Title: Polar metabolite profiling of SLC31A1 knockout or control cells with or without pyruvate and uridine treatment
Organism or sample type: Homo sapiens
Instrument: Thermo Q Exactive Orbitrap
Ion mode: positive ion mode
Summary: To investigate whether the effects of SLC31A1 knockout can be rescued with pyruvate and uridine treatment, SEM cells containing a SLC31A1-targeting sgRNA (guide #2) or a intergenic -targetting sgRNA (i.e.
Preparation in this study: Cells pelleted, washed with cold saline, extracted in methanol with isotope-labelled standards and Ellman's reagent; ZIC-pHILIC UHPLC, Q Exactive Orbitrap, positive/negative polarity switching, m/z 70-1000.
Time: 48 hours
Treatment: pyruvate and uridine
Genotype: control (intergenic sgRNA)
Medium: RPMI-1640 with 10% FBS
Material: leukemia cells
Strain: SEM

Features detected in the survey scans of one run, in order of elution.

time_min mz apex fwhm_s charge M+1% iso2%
9.50 399.127 2.8e5 9 - - -
9.50 395.159 1.5e5 10 - - -
9.50 403.028 1.1e5 7 - - -
9.50 421.334 7.4e4 76 - - -
9.52 71.072 2.9e5 6 - - -
9.52 389.120 2.4e5 9 - - -
9.52 141.139 1.3e5 525 - - -
9.52 461.357 1.1e5 25 - - -
9.52 420.055 1.0e5 10 - - -
9.52 159.185 9.0e4 46 - - -
9.52 140.011 8.3e4 25 - - -
9.55 871.193 3.1e5 7 - - -
9.55 321.053 1.8e5 16 - - -
9.55 438.094 1.7e5 19 - - -
9.55 76.458 1.4e5 12 - - -
9.55 660.143 1.4e5 18 - - -
9.55 178.122 1.2e5 57 - - -
9.55 353.122 8.2e4 7 - - -
9.57 222.029 3.7e5 13 - - -
9.57 80.973 2.9e5 13 - - -
9.57 173.201 2.3e5 539 - - -
9.57 321.044 1.8e5 21 - - -
9.57 298.095 1.4e5 18 - - -
9.60 76.458 1.8e5 7 - - -
9.60 369.117 1.1e5 10 - - -
9.60 172.152 1.1e5 97 - - -
9.60 330.064 1.0e5 18 - - -
9.62 184.048 3.8e5 21 - - -
9.62 463.088 3.4e5 12 - - -
9.62 184.101 3.3e5 12 - - -
9.62 263.049 2.1e5 18 - - -
9.62 184.093 1.8e5 15 - - -
9.62 368.117 1.7e5 10 - - -
9.62 340.026 1.5e5 34 - - -
9.62 184.036 1.4e5 15 - - -
9.62 144.138 1.3e5 9 - - -
9.62 180.066 1.3e5 27 - - -
9.62 70.065 7.3e4 16 - - -
9.65 306.074 2.0e5 12 - - -
9.65 250.987 7.8e4 33 - - -
9.67 196.060 1.6e5 24 - - -
9.67 543.026 8.6e4 12 - - -
9.70 442.036 1.0e5 12 - - -
9.70 329.004 9.8e4 56 - - -
9.70 174.076 6.9e4 63 - - -
9.72 173.021 2.8e5 7 - - -
9.72 336.139 1.5e5 9 - - -
9.72 132.121 1.4e5 24 - - -
9.72 602.155 1.2e5 31 - - -
9.72 301.052 9.3e4 16 - - -
9.72 172.060 7.6e4 24 - - -
9.72 449.102 6.2e4 9 - - -
9.75 303.081 3.5e5 25 - - -
9.75 184.050 1.3e5 15 - - -
9.75 429.057 1.2e5 10 - - -
9.75 558.163 1.2e5 13 - - -
9.75 222.097 9.3e4 33 - - -
9.75 262.092 7.9e4 22 - - -
9.75 140.034 6.8e4 62 - - -
9.75 103.058 6.4e4 37 - - -
9.75 89.071 5.8e4 223 - - -
9.77 932.094 2.1e5 10 - - -
9.77 102.128 2.1e5 186 - - -
9.77 339.069 1.0e5 33 - - -
9.77 151.096 9.6e4 63 - - -
9.77 259.092 8.8e4 46 - - -
9.77 161.128 8.4e4 12 - - -
9.77 267.118 8.2e4 18 - - -
9.77 382.132 6.4e4 13 - - -
9.77 146.980 6.2e4 134 - - -
9.77 376.095 6.1e4 9 - - -
9.77 350.106 5.6e4 10 - - -
9.80 166.063 2.7e5 7 - - -
9.80 428.137 1.6e5 40 - - -
9.80 148.054 1.6e5 18 - - -
9.80 277.055 1.2e5 27 - - -
9.80 245.076 9.5e4 18 - - -
9.80 311.107 8.9e4 36 - - -
9.80 633.079 8.8e4 13 - - -
9.80 156.029 8.7e4 39 - - -
9.80 238.092 7.6e4 31 - - -
9.80 127.039 6.8e4 34 - - -
9.80 85.028 4.8e4 19 - - -
9.82 158.154 3.3e5 159 1 16 -
9.82 292.113 3.0e5 39 - - -
9.82 203.102 2.3e5 6 - - -
9.82 184.094 1.8e5 10 - - -
9.82 216.087 1.6e5 12 - - -
9.82 877.038 1.4e5 15 - - -
9.82 273.119 1.4e5 33 - - -
9.82 162.055 1.3e5 34 - - -
9.82 194.044 1.2e5 13 - - -
9.82 182.045 1.1e5 25 - - -
9.82 428.081 1.0e5 16 - - -
9.82 124.039 9.7e4 68 - - -
9.82 359.107 9.6e4 33 - - -
9.82 113.071 9.0e4 16 - - -
9.82 76.039 8.8e4 19 - - -
9.82 153.066 8.7e4 90 - - -
9.82 279.090 8.3e4 30 - - -
9.82 202.180 8.2e4 37 - - -
9.82 164.103 7.9e4 7 - - -
9.82 219.097 7.8e4 6 - - -
9.82 193.053 7.4e4 24 - - -
9.82 233.076 6.9e4 30 - - -
9.82 127.050 6.9e4 51 - - -
9.82 362.107 6.3e4 68 - - -
9.82 178.071 6.3e4 41 - - -
9.82 85.048 6.3e4 15 - - -
9.82 189.087 5.8e4 7 - - -
9.82 327.069 5.2e4 15 - - -
9.82 310.112 5.0e4 13 - - -
9.82 84.064 4.9e4 21 - - -
9.82 371.313 4.4e4 10 - - -
9.84 491.032 3.8e5 16 1 31 -
9.84 247.092 3.4e5 7 - - -
9.84 166.077 2.9e5 19 - - -
9.84 642.028 2.1e5 12 1 29 -
9.84 166.014 1.4e5 19 - - -
9.84 414.123 9.7e4 21 - - -
9.84 74.023 9.1e4 30 - - -
9.84 97.027 7.3e4 21 - - -
9.84 172.116 7.3e4 9 - - -
9.84 154.050 6.6e4 39 - - -
9.84 593.098 6.5e4 10 - - -
9.84 374.106 6.1e4 44 - - -
9.84 341.096 5.9e4 10 - - -
9.84 134.117 5.7e4 9 - - -
9.87 212.055 3.3e5 18 - - -
9.87 347.096 2.3e5 15 - - -
9.87 791.147 2.1e5 13 - - -
9.87 72.044 2.0e5 6 - - -
9.87 97.028 1.9e5 16 - - -
9.87 128.143 1.8e5 61 - - -
9.87 323.107 1.7e5 28 - - -
9.87 205.082 1.3e5 15 - - -
9.87 755.132 1.2e5 13 - - -
9.87 235.056 9.1e4 15 - - -
9.87 331.065 8.7e4 21 - - -
9.87 508.108 7.6e4 6 - - -
9.87 190.050 7.2e4 483 - - -
9.89 422.035 2.9e5 13 - - -
9.89 167.068 1.9e5 13 - - -
9.89 451.119 1.7e5 24 - - -
9.89 752.063 1.3e5 9 - - -
9.89 450.004 1.3e5 16 - - -
9.89 251.185 9.9e4 229 - - -
9.89 242.066 8.0e4 27 - - -
9.89 597.999 7.6e4 25 - - -
9.89 342.068 6.4e4 6 - - -
9.89 161.165 6.3e4 72 - - -
9.92 405.007 3.2e5 13 - - -
9.92 773.144 1.8e5 13 - - -
9.92 277.150 1.4e5 16 - - -
9.92 506.013 1.3e5 30 - - -
9.92 489.113 1.3e5 13 - - -
9.92 509.042 1.1e5 15 - - -
9.92 465.991 9.4e4 24 - - -
9.92 202.071 8.3e4 51 - - -
9.92 230.140 8.2e4 112 - - -
9.92 425.127 8.0e4 28 - - -
9.92 139.039 6.8e4 19 - - -
9.92 371.059 6.8e4 29 - - -
9.92 493.029 5.3e4 7 - - -
9.92 389.069 5.3e4 12 - - -
9.92 234.108 5.0e4 9 - - -
9.94 144.065 3.6e5 21 - - -
9.94 276.118 1.5e5 19 - - -
9.94 72.044 1.2e5 10 - - -
9.94 352.122 9.5e4 18 - - -
9.94 212.043 9.4e4 10 - - -
9.94 431.091 7.2e4 74 - - -
9.94 330.064 5.9e4 7 - - -
9.97 215.055 2.9e5 15 - - -
9.97 380.117 1.2e5 63 - - -
9.97 96.044 9.1e4 71 - - -
9.97 192.070 8.2e4 18 - - -
9.97 139.050 7.3e4 22 - - -
9.97 260.053 6.4e4 12 - - -
9.97 278.122 5.9e4 10 - - -
9.97 165.113 5.7e4 209 - - -
9.97 407.116 5.4e4 18 - - -
9.99 189.196 4.0e5 66 - - -
9.99 233.065 3.4e5 13 - - -
9.99 615.149 1.6e5 12 - - -
9.99 757.080 1.5e5 14 - - -
9.99 126.055 1.3e5 22 - - -
9.99 182.165 1.0e5 474 - - -
9.99 160.060 8.7e4 89 - - -
9.99 247.166 7.9e4 240 - - -
9.99 398.127 6.8e4 67 - - -
9.99 142.050 6.6e4 94 - - -
9.99 140.126 6.3e4 418 - - -
9.99 105.110 5.8e4 33 - - -
9.99 261.071 5.4e4 12 - - -
9.99 171.186 4.8e4 133 - - -
10.02 129.018 2.4e5 29 - - -
10.02 98.984 1.9e5 10 - - -
10.02 324.058 9.1e4 9 - - -
10.02 351.091 7.8e4 56 - - -
